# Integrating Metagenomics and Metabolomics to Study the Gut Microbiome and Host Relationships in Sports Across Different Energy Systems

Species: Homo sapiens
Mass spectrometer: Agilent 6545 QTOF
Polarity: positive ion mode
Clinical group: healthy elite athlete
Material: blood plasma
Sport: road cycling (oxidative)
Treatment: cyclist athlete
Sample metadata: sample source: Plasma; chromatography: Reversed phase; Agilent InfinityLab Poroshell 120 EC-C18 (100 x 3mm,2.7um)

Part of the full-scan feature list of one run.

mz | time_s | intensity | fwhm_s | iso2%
68.982 | 32 | 3.6e4 | 3 | -
67.998 | 32 | 2.8e4 | 4 | -
86.993 | 32 | 2.0e4 | 3 | -
572.835 | 33 | 1.3e4 | 4 | -
90.977 | 34 | 2.2e4 | 5 | -
191.077 | 34 | 1.2e4 | 3 | -
96.922 | 35 | 2.4e4 | 3 | -
280.092 | 35 | 1.2e4 | 3 | -
191.041 | 35 | 1.1e4 | 4 | -
112.896 | 36 | 8.7e4 | 4 | -
114.893 | 36 | 4.2e4 | 4 | -
403.008 | 36 | 3.1e4 | 4 | -
418.982 | 36 | 2.8e4 | 4 | -
476.940 | 36 | 1.7e4 | 4 | -
104.107 | 37 | 5.6e4 | 4 | -
381.026 | 37 | 4.6e4 | 4 | -
396.999 | 37 | 3.7e4 | 4 | -
375.018 | 37 | 3.6e4 | 4 | -
102.091 | 37 | 1.9e4 | 4 | -
203.053 | 37 | 1.8e4 | 4 | -
412.973 | 37 | 1.4e4 | 4 | -
315.081 | 38 | 9.8e5 | 6 | 2
337.062 | 38 | 2.0e5 | 4 | -
162.113 | 38 | 1.4e5 | 4 | -
118.086 | 38 | 1.4e5 | 4 | -
353.036 | 38 | 8.6e4 | 4 | -
359.044 | 38 | 7.3e4 | 3 | -
331.053 | 38 | 5.9e4 | 5 | 8
144.102 | 38 | 4.3e4 | 3 | -
673.117 | 38 | 2.4e4 | 4 | -
182.042 | 38 | 2.1e4 | 5 | -
667.108 | 38 | 1.9e4 | 3 | -
257.074 | 38 | 1.8e4 | 4 | -
943.224 | 38 | 1.6e4 | 3 | -
103.039 | 38 | 1.6e4 | 4 | -
629.153 | 39 | 6.2e4 | 4 | -
204.123 | 39 | 4.8e4 | 4 | -
645.126 | 39 | 1.8e4 | 4 | -
229.155 | 39 | 1.6e4 | 5 | -
142.086 | 39 | 1.5e4 | 3 | -
169.036 | 39 | 1.3e4 | 4 | -
952.172 | 40 | 2.0e4 | 6 | 19
101.047 | 40 | 1.6e4 | 10 | -
660.081 | 40 | 1.1e4 | 6 | 11
136.076 | 40 | 9.8e3 | 4 | -
160.061 | 41 | 1.2e6 | 12 | 1
132.066 | 41 | 7.3e5 | 10 | 1
293.099 | 41 | 6.6e5 | 10 | 3
114.055 | 41 | 2.9e5 | 10 | -
247.093 | 41 | 1.2e5 | 10 | 2
86.060 | 41 | 5.9e4 | 9 | 1
102.055 | 41 | 4.2e4 | 11 | -
74.060 | 41 | 1.8e4 | 10 | -
56.050 | 41 | 1.3e4 | 11 | -
623.135 | 41 | 1.3e4 | 7 | -
930.191 | 42 | 5.5e4 | 8 | 12
638.100 | 42 | 2.8e4 | 9 | -
317.056 | 46 | 1.2e4 | 25 | -
639.104 | 46 | 1.0e4 | 11 | -
169.035 | 48 | 1.3e5 | 4 | -
204.123 | 48 | 4.7e4 | 4 | -
346.010 | 48 | 2.5e4 | 6 | -
141.041 | 48 | 2.3e4 | 3 | -
152.009 | 48 | 2.2e4 | 4 | -
126.030 | 48 | 2.2e4 | 4 | -
142.086 | 48 | 1.7e4 | 4 | -
302.019 | 48 | 1.7e4 | 23 | 4
137.046 | 48 | 1.4e4 | 6 | -
347.016 | 48 | 1.0e4 | 21 | -
144.102 | 48 | 9.3e3 | 4 | -
114.997 | 48 | 8.9e3 | 4 | -
136.075 | 50 | 1.5e5 | 4 | -
123.044 | 50 | 9.7e4 | 4 | -
119.049 | 50 | 7.6e4 | 4 | -
147.044 | 50 | 2.2e4 | 4 | -
165.055 | 50 | 2.0e4 | 4 | -
77.039 | 50 | 1.8e4 | 4 | -
95.049 | 50 | 1.8e4 | 4 | -
121.064 | 50 | 1.0e4 | 4 | 44
118.065 | 50 | 9.3e3 | 4 | -
136.039 | 54 | 8.7e3 | 4 | -
153.066 | 55 | 1.6e4 | 5 | -
229.155 | 58 | 2.9e4 | 7 | -
218.139 | 60 | 1.4e4 | 6 | -
100.076 | 81 | 8.0e4 | 6 | 1
77.039 | 82 | 5.8e4 | 6 | -
107.049 | 82 | 2.2e4 | 6 | -
118.065 | 82 | 1.3e4 | 7 | -
120.081 | 83 | 5.8e5 | 6 | 1
103.054 | 83 | 2.3e5 | 6 | -
166.086 | 83 | 1.4e4 | 6 | -
95.049 | 83 | 1.0e4 | 6 | -
119.073 | 83 | 8.7e3 | 6 | -
232.155 | 111 | 1.1e4 | 7 | -
126.091 | 119 | 1.5e4 | 7 | -
72.937 | 129 | 2.6e4 | 469 | -
114.091 | 142 | 1.3e4 | 5 | -
188.071 | 148 | 6.4e5 | 5 | 1
146.060 | 148 | 3.7e5 | 5 | 1
118.065 | 148 | 2.7e5 | 5 | -
144.081 | 148 | 2.4e5 | 5 | -
132.081 | 148 | 1.1e5 | 5 | 1
143.073 | 148 | 9.7e4 | 5 | -
159.092 | 148 | 8.5e4 | 5 | -
170.060 | 148 | 8.1e4 | 5 | -
205.097 | 148 | 8.1e4 | 5 | 1
117.057 | 148 | 6.4e4 | 5 | -
115.054 | 148 | 6.0e4 | 5 | -
142.065 | 148 | 5.8e4 | 5 | -
130.065 | 148 | 5.0e4 | 5 | -
117.070 | 148 | 2.6e4 | 5 | -
160.076 | 148 | 1.8e4 | 5 | -
922.010 | 161 | 1.0e5 | 596 | -
90.948 | 162 | 8.6e3 | 202 | -
188.071 | 177 | 1.1e5 | 4 | 1
146.060 | 177 | 3.6e4 | 4 | -
118.065 | 177 | 2.4e4 | 4 | -
144.081 | 177 | 2.1e4 | 4 | 15
247.144 | 177 | 1.4e4 | 4 | -
78.997 | 182 | 1.3e4 | 300 | -
246.170 | 193 | 1.4e4 | 4 | -
105.033 | 194 | 1.6e4 | 4 | -
77.039 | 194 | 1.3e4 | 5 | -
585.375 | 194 | 1.2e4 | 9 | 10
130.050 | 200 | 1.8e4 | 4 | -
99.948 | 228 | 1.2e4 | 397 | -
212.118 | 236 | 1.9e4 | 4 | -
564.359 | 270 | 9.8e3 | 3 | -
453.344 | 270 | 9.3e3 | 5 | -
304.212 | 275 | 1.5e4 | 4 | -
130.065 | 277 | 1.4e4 | 4 | -
130.065 | 317 | 2.3e4 | 5 | -
98.984 | 319 | 3.0e4 | 12 | -
286.202 | 327 | 1.3e4 | 5 | -
585.272 | 332 | 1.2e5 | 4 | 8
130.065 | 373 | 1.3e4 | 4 | -
363.217 | 378 | 5.4e4 | 4 | -
310.202 | 378 | 1.2e4 | 4 | -
288.217 | 380 | 2.2e4 | 4 | -
332.244 | 381 | 1.1e4 | 4 | -
302.233 | 400 | 8.7e3 | 4 | -
271.206 | 420 | 2.0e4 | 4 | -
314.233 | 435 | 1.8e4 | 4 | -
314.233 | 450 | 1.6e4 | 4 | -
830.200 | 451 | 8.7e3 | 13 | -
181.086 | 452 | 3.6e4 | 4 | -
829.824 | 452 | 2.7e4 | 8 | -
829.698 | 452 | 2.3e4 | 10 | -
829.949 | 452 | 2.1e4 | 8 | -
829.573 | 452 | 1.9e4 | 10 | -
948.225 | 452 | 1.8e4 | 11 | -
948.369 | 452 | 1.8e4 | 9 | -
737.623 | 452 | 1.7e4 | 12 | -
737.735 | 452 | 1.7e4 | 12 | -
737.512 | 452 | 1.5e4 | 9 | -
947.938 | 452 | 1.5e4 | 11 | -
737.957 | 452 | 1.1e4 | 10 | -
829.451 | 452 | 1.0e4 | 10 | -
948.081 | 453 | 1.6e4 | 11 | -
948.511 | 453 | 1.1e4 | 11 | -
829.447 | 455 | 8.7e3 | 11 | -
585.272 | 456 | 3.4e5 | 4 | 8
316.249 | 472 | 5.8e4 | 4 | -
158.154 | 481 | 4.1e4 | 4 | -
512.335 | 494 | 2.5e4 | 7 | 5
240.233 | 512 | 3.2e4 | 5 | -
343.296 | 512 | 1.7e4 | 4 | -
342.265 | 512 | 9.4e3 | 4 | -
985.947 | 514 | 1.3e4 | 9 | -
1093.307 | 515 | 1.9e4 | 7 | -
1093.181 | 515 | 1.8e4 | 6 | -
1093.055 | 515 | 1.4e4 | 9 | -
1093.684 | 515 | 1.1e4 | 7 | -
1092.926 | 515 | 9.4e3 | 10 | -
583.256 | 516 | 9.3e3 | 4 | -
288.291 | 517 | 7.1e4 | 5 | -
979.500 | 517 | 3.5e4 | 7 | -
979.390 | 517 | 1.7e4 | 7 | -
881.852 | 517 | 1.5e4 | 6 | -
882.153 | 517 | 1.5e4 | 7 | -
979.777 | 517 | 1.1e4 | 7 | -
979.724 | 518 | 7.4e4 | 9 | -
980.058 | 518 | 5.7e4 | 9 | -
979.613 | 518 | 5.4e4 | 8 | -
881.953 | 518 | 1.9e4 | 7 | -
882.054 | 518 | 1.6e4 | 8 | -
881.753 | 518 | 9.9e3 | 7 | -
1086.055 | 519 | 9.2e4 | 8 | -
1086.180 | 519 | 8.6e4 | 9 | -
1085.930 | 519 | 7.2e4 | 8 | -
1085.804 | 519 | 4.2e4 | 8 | -
965.495 | 519 | 3.7e4 | 7 | 2
1086.681 | 519 | 3.2e4 | 8 | -
965.829 | 519 | 3.1e4 | 7 | -
965.384 | 519 | 2.8e4 | 8 | -
965.272 | 519 | 1.6e4 | 8 | -
1086.556 | 520 | 4.4e4 | 9 | -
1085.678 | 520 | 1.6e4 | 9 | -
1073.423 | 521 | 1.2e4 | 6 | -
1073.549 | 521 | 1.1e4 | 8 | -
288.290 | 522 | 1.8e5 | 4 | 2
1073.298 | 522 | 8.7e3 | 8 | -
355.264 | 523 | 1.4e5 | 4 | -
373.274 | 523 | 8.0e4 | 4 | -
839.565 | 523 | 6.1e4 | 4 | -
817.583 | 523 | 5.0e4 | 4 | 15
426.322 | 523 | 4.0e4 | 4 | -
431.277 | 523 | 2.2e4 | 5 | -
447.251 | 523 | 1.2e4 | 4 | -
1073.674 | 523 | 9.8e3 | 9 | -
1087.061 | 527 | 2.7e4 | 9 | -
1086.934 | 527 | 1.8e4 | 9 | -
1087.312 | 528 | 3.7e4 | 8 | -
1087.186 | 528 | 3.5e4 | 8 | -
1087.812 | 528 | 1.2e4 | 9 | -
149.024 | 529 | 7.7e4 | 5 | -
1087.688 | 529 | 1.8e4 | 10 | -
121.029 | 529 | 1.1e4 | 5 | -
1071.178 | 530 | 1.7e4 | 10 | -
1071.054 | 530 | 1.3e4 | 9 | -
1070.928 | 530 | 9.2e3 | 8 | -
1071.306 | 531 | 1.9e4 | 9 | -
414.301 | 533 | 2.6e4 | 4 | -
432.312 | 533 | 1.2e4 | 4 | -
288.291 | 535 | 9.2e5 | 5 | 2
106.086 | 535 | 2.4e4 | 5 | -
289.327 | 536 | 1.6e4 | 5 | -
244.264 | 537 | 1.6e4 | 4 | -
368.280 | 548 | 9.9e3 | 4 | -
228.269 | 549 | 1.5e4 | 5 | 22
288.291 | 550 | 9.0e5 | 5 | 2
270.279 | 550 | 1.3e4 | 3 | -
118.086 | 550 | 1.1e4 | 41 | -
230.248 | 551 | 4.1e4 | 5 | -
289.327 | 551 | 1.4e4 | 6 | -
209.117 | 554 | 3.9e4 | 4 | -
344.280 | 554 | 2.1e4 | 4 | -
244.264 | 554 | 1.8e4 | 4 | -
332.317 | 556 | 1.5e4 | 4 | -
98.984 | 558 | 5.1e4 | 6 | -
304.286 | 558 | 9.5e3 | 3 | -
1087.380 | 565 | 1.2e4 | 7 | -
1087.192 | 566 | 1.8e4 | 7 | -
1087.253 | 566 | 1.7e4 | 7 | 7
1087.317 | 566 | 1.6e4 | 7 | -
1087.129 | 566 | 1.3e4 | 8 | 13
1087.065 | 566 | 1.2e4 | 8 | 11
1087.006 | 566 | 1.1e4 | 8 | -
1023.415 | 566 | 9.0e3 | 6 | -
1023.358 | 566 | 8.9e3 | 5 | -
1023.298 | 566 | 8.7e3 | 8 | -
1079.249 | 567 | 1.5e4 | 8 | 10
1079.313 | 567 | 1.4e4 | 8 | -
1079.188 | 567 | 1.3e4 | 9 | -
1079.125 | 567 | 1.3e4 | 8 | -
1079.062 | 567 | 1.3e4 | 9 | -
268.264 | 567 | 1.2e4 | 5 | -
1079.375 | 567 | 1.2e4 | 8 | 12
286.275 | 567 | 1.1e4 | 4 | -
1079.001 | 567 | 9.5e3 | 8 | -
370.296 | 589 | 1.5e4 | 5 | -
268.264 | 596 | 1.1e4 | 4 | -
371.327 | 596 | 9.2e3 | 4 | -
415.212 | 597 | 3.3e5 | 4 | 4
119.086 | 597 | 1.7e5 | 4 | 1
437.194 | 597 | 6.0e4 | 5 | 5
135.081 | 597 | 5.4e4 | 4 | -
453.168 | 597 | 4.5e4 | 4 | 8
468.309 | 597 | 3.7e4 | 4 | 4
281.139 | 597 | 3.5e4 | 4 | -
107.086 | 597 | 2.6e4 | 4 | -
432.238 | 597 | 1.2e4 | 4 | -
251.128 | 599 | 2.9e4 | 5 | -
205.122 | 599 | 1.1e4 | 5 | -
316.322 | 602 | 1.1e5 | 4 | 2
288.254 | 603 | 1.5e4 | 5 | -
264.269 | 605 | 2.2e4 | 5 | -
380.257 | 605 | 1.4e4 | 5 | -
270.316 | 608 | 5.6e4 | 5 | 2
518.325 | 610 | 1.2e4 | 5 | -
299.139 | 611 | 1.1e4 | 5 | -
468.310 | 613 | 3.6e5 | 4 | 4
490.291 | 613 | 1.9e4 | 4 | -
104.107 | 613 | 1.4e4 | 4 | -
184.074 | 613 | 1.1e4 | 6 | -
316.322 | 615 | 5.5e5 | 4 | 2
542.324 | 615 | 1.7e4 | 4 | 7
317.359 | 615 | 1.1e4 | 4 | -
357.279 | 618 | 4.4e4 | 4 | 3
494.325 | 623 | 8.5e4 | 4 | 6
184.073 | 623 | 1.6e4 | 5 | -
518.325 | 624 | 7.9e4 | 4 | 6
542.325 | 627 | 1.0e5 | 4 | 5
316.322 | 628 | 5.0e5 | 4 | 2
105.033 | 628 | 1.1e4 | 5 | -
317.360 | 628 | 9.3e3 | 4 | -
149.060 | 629 | 2.2e4 | 5 | -
337.104 | 629 | 1.2e4 | 5 | -
512.335 | 630 | 3.7e4 | 4 | 7
372.311 | 631 | 1.1e4 | 4 | -
518.325 | 632 | 1.4e5 | 4 | 6
357.279 | 632 | 2.0e4 | 5 | -
256.300 | 633 | 9.3e3 | 5 | -
452.277 | 634 | 1.3e4 | 4 | -
305.117 | 634 | 9.2e3 | 4 | -
304.300 | 635 | 1.2e5 | 5 | 2
494.326 | 638 | 7.3e5 | 4 | 5
516.307 | 638 | 4.7e4 | 4 | -
104.107 | 638 | 2.4e4 | 5 | -
184.074 | 638 | 2.1e4 | 5 | -
532.281 | 638 | 1.2e4 | 4 | 12
536.294 | 638 | 9.2e3 | 5 | 14
482.325 | 639 | 3.6e4 | 6 | -
337.274 | 650 | 2.6e4 | 4 | -
478.294 | 650 | 2.5e4 | 4 | 7
398.327 | 651 | 1.2e4 | 7 | -
520.343 | 654 | 1.4e6 | 5 | 8
184.074 | 654 | 2.5e5 | 5 | 1
1039.675 | 654 | 1.1e5 | 4 | -
542.323 | 654 | 9.4e4 | 5 | -
558.296 | 654 | 2.7e4 | 4 | -
125.000 | 654 | 2.4e4 | 5 | -
1061.655 | 654 | 2.0e4 | 4 | -
619.258 | 654 | 1.3e4 | 4 | -
502.293 | 654 | 1.3e4 | 4 | -
1092.584 | 654 | 1.1e4 | 4 | -
1064.637 | 654 | 1.0e4 | 4 | -
98.984 | 654 | 9.5e3 | 7 | -
502.330 | 654 | 9.2e3 | 4 | -
562.309 | 654 | 8.8e3 | 5 | -
361.274 | 654 | 8.7e3 | 5 | -
521.389 | 655 | 3.9e4 | 5 | -
104.107 | 655 | 1.9e4 | 6 | -
1001.658 | 655 | 1.5e4 | 4 | -
603.293 | 655 | 1.0e4 | 5 | 13
482.325 | 656 | 3.1e5 | 4 | 4
504.307 | 656 | 2.2e4 | 4 | -
544.341 | 657 | 3.7e5 | 5 | 7
568.340 | 657 | 6.0e4 | 4 | 8
566.322 | 657 | 2.7e4 | 4 | -
545.389 | 657 | 1.1e4 | 5 | -
223.133 | 658 | 1.5e4 | 4 | -
494.325 | 661 | 1.1e4 | 6 | -
478.294 | 664 | 2.5e5 | 4 | 4
526.294 | 664 | 5.4e4 | 5 | -
337.274 | 664 | 3.6e4 | 5 | -
500.276 | 664 | 1.2e4 | 4 | -
955.580 | 664 | 9.1e3 | 4 | -
508.341 | 665 | 1.2e4 | 4 | -
502.294 | 666 | 1.0e5 | 4 | 5
361.275 | 666 | 8.9e3 | 3 | -
542.323 | 667 | 9.6e4 | 8 | -
558.296 | 667 | 2.4e4 | 8 | -
1021.627 | 667 | 1.5e4 | 3 | -
521.347 | 668 | 1.4e6 | 5 | 4
1039.678 | 668 | 1.3e6 | 4 | 22
568.341 | 668 | 2.2e5 | 5 | 7
184.074 | 668 | 1.1e5 | 5 | 2
1061.656 | 668 | 4.7e4 | 5 | -
522.391 | 668 | 3.8e4 | 5 | -
502.330 | 668 | 2.6e4 | 7 | 5
1066.130 | 668 | 2.3e4 | 4 | -
1092.586 | 668 | 2.1e4 | 6 | 24
1050.657 | 668 | 1.7e4 | 4 | -
547.299 | 668 | 1.6e4 | 4 | -
619.258 | 668 | 1.3e4 | 8 | -
125.000 | 668 | 1.3e4 | 5 | -
791.987 | 668 | 1.2e4 | 5 | -
546.797 | 668 | 1.1e4 | 5 | -
1077.630 | 668 | 9.4e3 | 5 | -
539.314 | 668 | 8.7e3 | 4 | -
1087.673 | 669 | 1.1e5 | 5 | 20
104.107 | 669 | 8.2e4 | 6 | -
1078.631 | 669 | 2.4e4 | 4 | 22
1079.132 | 669 | 1.5e4 | 4 | -
544.343 | 670 | 1.2e6 | 5 | 7
1063.675 | 670 | 4.2e5 | 4 | 18
1085.656 | 670 | 2.3e4 | 4 | -
1063.160 | 670 | 1.3e4 | 4 | -
559.299 | 670 | 9.8e3 | 8 | 25
566.323 | 671 | 4.5e4 | 4 | -
582.296 | 671 | 1.5e4 | 4 | -
448.343 | 675 | 9.8e3 | 5 | -
424.343 | 675 | 8.7e4 | 4 | 4
570.357 | 676 | 1.5e4 | 3 | 9
313.274 | 678 | 1.5e4 | 5 | -
454.293 | 678 | 1.4e4 | 4 | -
298.348 | 679 | 1.6e5 | 6 | 2
508.341 | 679 | 5.1e4 | 5 | 6
520.341 | 681 | 1.8e5 | 5 | 5
542.322 | 681 | 1.1e4 | 4 | -
104.107 | 682 | 2.4e4 | 6 | -
497.345 | 683 | 8.5e5 | 5 | 2
184.074 | 683 | 4.5e5 | 5 | 1
991.675 | 683 | 4.0e5 | 4 | 16
518.323 | 683 | 1.1e5 | 6 | -
1013.656 | 683 | 4.8e4 | 4 | 77
125.000 | 683 | 3.8e4 | 5 | -
534.296 | 683 | 3.0e4 | 6 | 15
1002.657 | 683 | 2.1e4 | 4 | -
